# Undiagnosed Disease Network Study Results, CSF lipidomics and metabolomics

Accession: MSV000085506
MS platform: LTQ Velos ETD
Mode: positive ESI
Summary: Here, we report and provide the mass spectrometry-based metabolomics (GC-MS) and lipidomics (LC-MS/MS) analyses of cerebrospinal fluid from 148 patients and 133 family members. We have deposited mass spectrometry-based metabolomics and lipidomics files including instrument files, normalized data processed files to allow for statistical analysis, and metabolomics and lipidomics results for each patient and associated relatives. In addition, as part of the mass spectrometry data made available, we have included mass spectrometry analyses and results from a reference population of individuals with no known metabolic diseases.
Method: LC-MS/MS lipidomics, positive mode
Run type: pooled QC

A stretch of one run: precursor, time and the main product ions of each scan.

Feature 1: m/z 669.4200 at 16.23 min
idx;ProductMz;Relative intensity [%]
1;665.2899;5
2;651.3789;11
3;633.6376;2
4;611.3704;100
5;609.4134;9
6;606.9357;2
7;595.2614;3
8;575.2953;6
9;569.5349;3
10;544.8925;3
11;539.3038;2
12;479.3489;2
13;465.4348;6
14;455.3564;4
15;445.1847;3
16;407.4232;2
17;401.2144;2
18;237.1293;2
19;177.1249;2

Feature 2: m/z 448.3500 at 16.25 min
idx;ProductMz;Relative intensity [%]
1;432.9113;3
2;432.0420;100
3;308.2215;12
4;307.1415;7
5;290.1573;50
6;289.1058;33
7;149.0978;5
8;142.1442;21
9;141.1067;38
10;100.1346;4
11;99.0938;10
12;86.0989;3

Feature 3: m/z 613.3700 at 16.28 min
idx;ProductMz;Relative intensity [%]
1;613.3765;3
2;557.3108;27
3;556.3082;6
4;501.2485;100
5;500.2451;47
6;499.2422;5
7;445.1859;10
8;444.1828;8

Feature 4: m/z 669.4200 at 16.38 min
idx;ProductMz;Relative intensity [%]
1;651.6590;15
2;651.0353;7
3;625.2819;6
4;613.4974;10
5;611.4706;100
6;609.3094;21
7;597.2579;7
8;593.4252;8
9;591.2032;8
10;571.6400;6
11;545.5549;11
12;544.3491;4
13;539.2849;8
14;537.3869;5
15;519.3232;9
16;497.4663;9
17;494.9953;4
18;494.2645;4
19;481.3489;9
20;475.2892;6
21;439.2914;5
22;435.3688;4
23;419.2730;7
24;413.3234;11
25;363.2552;4
26;325.1362;13
27;323.0780;5
28;278.2162;4

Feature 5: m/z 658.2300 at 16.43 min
idx;ProductMz;Relative intensity [%]
1;313.0969;5
2;312.1003;3
3;311.0993;6
4;239.0773;41
5;238.0811;32
6;237.0805;100
7;163.0612;7

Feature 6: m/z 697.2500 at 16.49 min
idx;ProductMz;Relative intensity [%]
1;680.4752;39
2;679.2037;100
3;671.8538;12
4;667.3963;18
5;653.5357;39
6;639.6388;18
7;638.6578;89
8;637.2494;33
9;636.3337;13
10;634.4244;10
11;623.4689;10
12;615.3132;13
13;612.0835;26
14;599.5807;31
15;598.6907;27
16;583.4075;13
17;567.2341;28
18;565.2435;11
19;548.0606;13
20;546.7718;15
21;525.3179;10
22;511.3387;15
23;509.2031;15
24;469.3071;21
25;425.4166;13
26;383.3111;12
27;353.1814;10
28;351.2325;12

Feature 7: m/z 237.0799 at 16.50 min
idx;ProductMz;Relative intensity [%]
1;220.1586;10
2;219.1527;100
3;209.2286;9
4;201.0967;5
5;195.0922;10
6;191.2194;13
7;179.1309;34
8;177.1924;19
9;172.2198;4
10;166.1931;4
11;159.1814;5
12;149.1275;4
13;138.1653;8
14;125.0774;4
15;123.1120;10
16;109.1289;14
17;105.1425;6
18;104.1331;47

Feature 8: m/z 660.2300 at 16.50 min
idx;ProductMz;Relative intensity [%]
1;314.0955;3
2;313.0969;8
3;312.1028;4
4;311.0999;3
5;241.0733;12
6;240.0782;24
7;239.0771;100
8;238.0811;53
9;237.0806;92
10;165.0576;5
11;163.0611;7

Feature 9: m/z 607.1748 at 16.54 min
idx;ProductMz;Relative intensity [%]
1;495.2675;6
2;415.0387;2
3;385.1188;4
4;359.0296;3
5;355.0706;5
6;341.0189;6
7;311.0995;24
8;299.0631;21
9;297.0469;3
10;281.0524;29
11;241.0380;4
12;239.0964;3
13;237.0805;59
14;225.0441;20
15;221.0853;9
16;207.0339;4
17;181.0719;18
18;167.0566;2
19;163.0613;100
20;149.0456;18
21;147.0664;3

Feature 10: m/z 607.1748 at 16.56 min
idx;ProductMz;Relative intensity [%]
1;590.4743;3
2;589.5159;15
3;588.6187;7
4;571.3749;3
5;551.4119;20
6;549.3913;5
7;548.2980;3
8;547.3063;10
9;546.4616;2
10;519.2862;2
11;503.2357;2
12;495.3401;3
13;477.3254;3
14;457.0666;2
15;429.0791;5
16;417.2681;2
17;385.1033;90
18;355.1451;4
19;311.1058;83
20;281.0618;3
21;237.0610;100
22;207.0462;3
23;180.9868;6
24;163.0367;84
25;149.0187;7
26;133.0826;6

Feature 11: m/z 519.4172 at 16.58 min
idx;ProductMz;Relative intensity [%]
1;510.9180;7
2;502.3619;25
3;501.3672;100
4;500.4583;6
5;491.4434;10
6;487.4124;11
7;485.3799;5
8;484.3336;6
9;483.4368;12
10;475.9795;7
11;475.1953;12
12;473.4109;7
13;461.2242;27
14;459.2448;33
15;445.3612;11
16;443.2025;7
17;435.1861;7
18;433.9825;10
19;431.2288;7
20;419.2404;9
21;403.1791;9
22;401.3224;6
23;387.1562;14
24;369.1497;10
25;327.2612;7
26;313.1914;9
27;253.1665;9
28;225.0969;5

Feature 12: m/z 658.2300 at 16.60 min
idx;ProductMz;Relative intensity [%]
1;313.0966;4
2;312.1010;2
3;311.0986;5
4;239.0770;40
5;238.0809;32
6;237.0804;100
7;163.0612;6

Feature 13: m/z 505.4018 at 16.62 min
idx;ProductMz;Relative intensity [%]
1;505.3962;100
2;497.0025;44
3;488.3544;27
4;487.3204;36
5;473.4590;10
6;470.3525;6
7;469.5306;5
8;449.1974;5
9;448.1536;4
10;447.2473;13
11;446.2104;4
12;445.1624;9
13;443.2299;6
14;420.9486;6
15;420.2340;8
16;417.2876;4
17;405.3018;7
18;392.9189;4
19;363.8306;3
20;363.2139;3
21;362.4175;3
22;355.1620;4
23;349.2814;3
24;329.3342;3
25;319.2049;3
26;283.3163;3
27;251.3015;3
28;123.0721;4

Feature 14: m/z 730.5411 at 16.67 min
idx;ProductMz;Relative intensity [%]
1;713.6088;2
2;183.9937;100

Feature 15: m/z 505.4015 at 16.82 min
idx;ProductMz;Relative intensity [%]
1;497.1470;94
2;488.3583;64
3;487.4763;100
4;475.7753;9
5;473.2800;8
6;471.2903;8
7;470.3458;7
8;461.3465;16
9;459.4922;6
10;452.1492;7
11;449.1834;11
12;447.3501;14
13;446.3396;13
14;445.3344;32
15;431.1945;6
16;429.1432;8
17;417.3091;18
18;403.1355;7
19;379.1382;7
20;357.3298;9
21;349.1207;6
22;325.2716;6
23;305.2324;7
24;300.8992;6
25;297.1280;7
26;295.1931;8
27;271.1424;12
28;259.1041;6

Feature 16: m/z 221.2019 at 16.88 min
idx;ProductMz;Relative intensity [%]
1;203.1902;100
2;193.2051;24
3;179.1118;16
4;165.1523;7
5;161.1496;23

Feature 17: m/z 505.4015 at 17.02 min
idx;ProductMz;Relative intensity [%]
1;505.3951;100
2;497.5039;14
3;496.8880;25
4;489.2755;3
5;488.2742;22
6;487.3548;20
7;470.2692;7
8;469.3650;4
9;447.2898;10
10;446.1559;5
11;445.1957;15
12;431.3351;3
13;429.4130;3
14;421.0619;4
15;420.0570;3
16;417.2592;2
17;406.1539;2
18;393.2010;3
19;386.3749;2
20;385.0774;4
21;329.0727;3
22;323.3977;2
23;321.3126;3
24;301.0150;2
25;283.1576;10
26;281.9730;4
27;281.0781;7
28;275.0896;3

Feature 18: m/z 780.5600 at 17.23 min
idx;ProductMz;Relative intensity [%]
1;763.6351;3
2;721.5604;12
3;720.5873;3
4;597.6192;2
5;532.4575;3
6;184.0550;100

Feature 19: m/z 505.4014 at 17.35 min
idx;ProductMz;Relative intensity [%]
1;505.3957;100
2;497.4439;16
3;496.7909;24
4;488.3826;23
5;487.2841;32
6;473.3200;4
7;470.1707;3
8;469.3483;7
9;460.7770;3
10;459.6560;5
11;447.3177;8
12;445.1422;8
13;421.1925;6
14;419.4335;3
15;417.2562;4
16;413.1336;3
17;407.1189;3
18;405.3952;7
19;403.4611;4
20;392.7135;3
21;391.2172;3
22;373.0764;3
23;357.1476;3
24;318.1757;3
25;299.2962;3
26;282.9989;4
27;281.1094;3
28;153.1004;3

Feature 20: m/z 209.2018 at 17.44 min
idx;ProductMz;Relative intensity [%]
1;206.2610;3
2;192.2119;28
3;191.0667;100
4;182.1967;47
5;181.1692;4
6;167.1190;36
7;166.1550;9
8;165.1660;4
9;163.2058;12
10;153.1523;12
11;152.1823;31
12;151.1789;8
13;149.1045;44
14;139.1469;27
15;135.1039;8
16;125.1494;2
17;124.1398;14
18;112.9687;6
19;111.1042;2
20;85.1110;3

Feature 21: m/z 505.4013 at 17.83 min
idx;ProductMz;Relative intensity [%]
1;505.3974;100
2;497.5475;14
3;496.9285;32
4;496.1316;3
5;488.3306;26
6;487.3706;33
7;473.4276;7
8;470.1944;3
9;469.3669;4
10;463.3216;6
11;461.1885;5
12;459.3151;5
13;454.2096;3
14;448.1350;6
15;447.0867;18
16;445.2131;7
17;431.3125;4
18;429.3277;4
19;421.0815;3
20;417.3594;6
21;409.4714;3
22;405.3476;3
23;391.3628;5
24;373.2605;3
25;363.2698;3
26;319.3397;4
27;306.6741;3
28;283.1339;4

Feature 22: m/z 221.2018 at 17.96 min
idx;ProductMz;Relative intensity [%]
1;204.1007;18
2;203.1754;100
3;193.1505;10
4;177.1443;5
5;175.2140;23
6;165.0591;13
7;164.1940;6
8;163.1203;13
9;161.1036;16
10;149.1075;6
11;147.1855;20
12;133.1754;6

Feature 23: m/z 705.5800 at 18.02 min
idx;ProductMz;Relative intensity [%]
1;186.0784;11
2;185.0776;26
3;184.0741;100

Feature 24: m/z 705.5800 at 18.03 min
idx;ProductMz;Relative intensity [%]
1;687.7235;13
2;686.7637;4
3;186.0755;12
4;185.0907;30
5;184.0872;100

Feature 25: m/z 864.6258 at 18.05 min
idx;ProductMz;Relative intensity [%]
1;847.7628;7
2;846.7083;23
3;834.6290;2
4;832.7711;10
5;807.6816;2
6;806.7024;100
7;805.9367;12
8;804.6376;7
9;779.7753;3
10;728.7433;8
11;726.7239;7
12;725.7548;3
13;679.6605;2
14;522.6534;2

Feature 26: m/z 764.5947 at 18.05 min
idx;ProductMz;Relative intensity [%]
1;746.5522;3
2;666.4886;4
3;543.4999;4
4;542.4910;7
5;444.2204;5
6;280.2672;2
7;262.2544;17
8;184.0741;100
9;125.0007;3
10;104.1073;21

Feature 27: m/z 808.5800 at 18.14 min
idx;ProductMz;Relative intensity [%]
1;726.6284;19
2;725.8182;2
3;186.0465;5
4;185.0210;19
5;184.0443;100

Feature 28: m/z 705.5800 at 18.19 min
idx;ProductMz;Relative intensity [%]
1;186.0785;11
2;185.0779;27
3;184.0743;100

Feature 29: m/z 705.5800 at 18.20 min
idx;ProductMz;Relative intensity [%]
1;687.6301;10
2;686.6060;7
3;186.1232;9
4;185.0516;26
5;184.0456;100

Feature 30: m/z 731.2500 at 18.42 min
idx;ProductMz;Relative intensity [%]
1;238.0812;6
2;237.0805;18
3;185.0777;14
4;184.0742;100

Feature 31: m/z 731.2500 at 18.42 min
idx;ProductMz;Relative intensity [%]
1;712.5854;4
2;682.1847;100
3;681.1478;11
4;238.0381;4
5;237.0393;8
6;185.0627;5
7;184.0417;28

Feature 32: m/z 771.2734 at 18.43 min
idx;ProductMz;Relative intensity [%]
1;712.4385;15
2;711.4368;31
3;550.4954;5
4;549.4894;13
5;184.0741;59
6;162.9564;100

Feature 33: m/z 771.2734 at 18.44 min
idx;ProductMz;Relative intensity [%]
1;712.5378;50
2;711.5616;100
3;587.5121;2

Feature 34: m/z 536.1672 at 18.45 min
idx;ProductMz;Relative intensity [%]
1;503.1099;3
2;415.0392;53
3;359.0308;13
4;355.0718;3
5;344.9783;17
6;341.0195;14
7;326.9675;12
8;299.0633;73
9;281.0527;100
10;239.0962;4
11;225.0443;4
12;223.0648;11
13;221.0855;14
14;167.0563;6
15;149.0457;50
16;147.0665;13

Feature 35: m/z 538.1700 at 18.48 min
idx;ProductMz;Relative intensity [%]
1;417.0366;76
2;416.0395;13
3;415.0393;9
4;361.0285;15
5;360.0307;5
6;346.9756;29
7;345.9790;9
8;344.9769;11
9;343.0171;18
10;342.0192;6
11;341.0190;8
12;328.9648;20
13;327.9674;5
14;326.9665;9
15;301.0605;73
16;300.0633;30
17;299.0630;62
18;283.0497;100
19;282.0528;42
20;281.0524;85
21;225.0560;7
22;223.0674;14
23;221.0855;18
24;167.0563;10
25;151.0423;26
26;150.0443;11
27;149.0456;86
28;147.0664;23

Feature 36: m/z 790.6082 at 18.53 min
idx;ProductMz;Relative intensity [%]
1;773.6693;6
2;772.6020;2
3;741.2059;14
4;732.7067;10
5;731.6123;6
6;663.1550;10
7;662.0891;18
8;649.5186;100
9;638.4442;3
10;605.5901;67
11;527.4305;2
12;526.3896;3
13;505.4835;3
14;504.4548;3
15;479.3673;2
16;478.3640;9
17;477.4817;2
18;476.4510;6
19;184.1151;3

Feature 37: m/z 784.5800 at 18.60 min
idx;ProductMz;Relative intensity [%]
1;186.0621;11
2;185.0630;25
3;184.0490;100

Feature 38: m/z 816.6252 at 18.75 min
idx;ProductMz;Relative intensity [%]
1;799.7676;14
2;798.8544;5
3;797.7510;8
4;796.5602;3
5;781.7065;3
6;780.5802;6
7;758.7196;100
8;757.8375;14
9;756.7535;3
10;755.4047;2
11;675.6277;13
12;631.6697;15
13;502.4586;9
14;478.3918;4
15;184.1518;6

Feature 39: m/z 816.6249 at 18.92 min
idx;ProductMz;Relative intensity [%]
1;808.0125;5
2;806.6597;4
3;799.6925;100
4;798.8010;27
5;797.7968;17
6;786.4999;6
7;780.4841;15
8;770.6490;4
9;758.6991;13
10;757.6769;52
11;756.6824;17
12;755.9265;6
13;742.9109;7
14;740.4363;5
15;734.4422;4
16;715.3416;6
17;685.1264;6
18;675.6357;70
19;667.5176;5
20;631.6030;83
21;547.4673;5
22;542.3329;4
23;504.4291;9
24;503.4150;6
25;502.5399;15
26;478.2739;5
27;425.2601;4
28;184.0159;24

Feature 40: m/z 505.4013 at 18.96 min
idx;ProductMz;Relative intensity [%]
1;497.1113;90
2;488.3415;52
3;487.3326;100
4;470.2725;7
5;469.3630;14
6;459.1678;5
7;447.3138;25
8;446.1698;11
9;445.1909;31
10;443.1446;6
11;442.2007;5
12;431.2143;15
13;429.2320;5
14;428.2031;4
15;420.9918;8
16;417.2224;11
17;412.0705;6
18;405.2765;9
19;387.1501;8
20;377.3193;6
21;375.3547;8
22;341.9135;9
23;317.2460;6
24;313.2131;10
25;305.1906;6
26;300.9385;6
27;267.1309;7
28;210.0269;4

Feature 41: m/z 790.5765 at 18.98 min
idx;ProductMz;Relative intensity [%]
1;649.6100;6
2;605.5585;19
3;550.3187;13
4;480.4252;2
5;184.0380;100

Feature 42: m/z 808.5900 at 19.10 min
idx;ProductMz;Relative intensity [%]
1;749.6467;18
2;748.5985;6
3;646.7083;11
4;630.6727;3
5;628.6550;21
6;625.6932;3
7;184.0223;100

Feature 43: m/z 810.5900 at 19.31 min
idx;ProductMz;Relative intensity [%]
1;793.7110;3
2;751.5970;9
3;750.6213;12
4;749.7660;3
5;186.0228;6
6;185.0630;19
7;184.0524;100

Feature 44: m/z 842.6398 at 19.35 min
idx;ProductMz;Relative intensity [%]
1;825.7712;4
2;824.9647;6
3;810.6112;6
4;809.7316;2
5;806.6193;4
6;799.3523;3
7;784.6114;30
8;783.5701;100
9;782.5075;15
10;768.6597;3
11;701.7728;7
12;674.7991;2
13;659.6063;6
14;657.7759;20
15;552.4391;2
16;544.4017;4
17;528.4197;11
18;478.3163;4
19;184.1381;3

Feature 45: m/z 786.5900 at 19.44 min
idx;ProductMz;Relative intensity [%]
1;743.5955;11
2;727.5731;3
3;462.3540;2
4;186.0016;9
5;185.0283;24
6;184.0466;100

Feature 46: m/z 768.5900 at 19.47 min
idx;ProductMz;Relative intensity [%]
1;709.4648;22
2;587.6943;3
3;585.5100;3
4;528.3273;3
5;527.3463;8
6;526.3333;4
7;186.0151;5
8;185.0146;23
9;184.0449;100

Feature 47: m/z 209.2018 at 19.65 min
idx;ProductMz;Relative intensity [%]
1;192.1795;39
2;191.0971;100
3;182.1876;93
4;181.1447;9
5;168.0580;5
6;166.9245;56
7;165.1589;4
8;163.1755;14
9;151.1030;9
10;149.1261;50
11;139.0957;42
12;124.1612;17
13;113.1341;10
14;111.1037;4

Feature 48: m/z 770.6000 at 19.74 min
idx;ProductMz;Relative intensity [%]
1;711.5389;2
2;646.6155;6
3;186.0453;5
4;185.0598;24
5;184.0410;100

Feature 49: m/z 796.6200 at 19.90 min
idx;ProductMz;Relative intensity [%]
1;737.4960;4
2;186.0474;7
3;185.0125;24
4;183.9970;100

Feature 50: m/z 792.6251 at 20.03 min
idx;ProductMz;Relative intensity [%]
1;774.7001;28
2;762.9203;3
3;734.6334;100
4;733.5354;15
5;664.1335;31
6;651.6992;54
7;626.5579;3
8;612.8293;3
9;607.6984;4
10;589.6036;3
11;555.4432;5
12;554.3817;2
13;479.4903;5
14;478.3484;29
15;184.0368;12

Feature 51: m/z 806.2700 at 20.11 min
idx;ProductMz;Relative intensity [%]
1;313.0966;3
2;311.0994;5
3;239.0769;28
4;238.0812;29
5;237.0803;100
6;163.0615;3
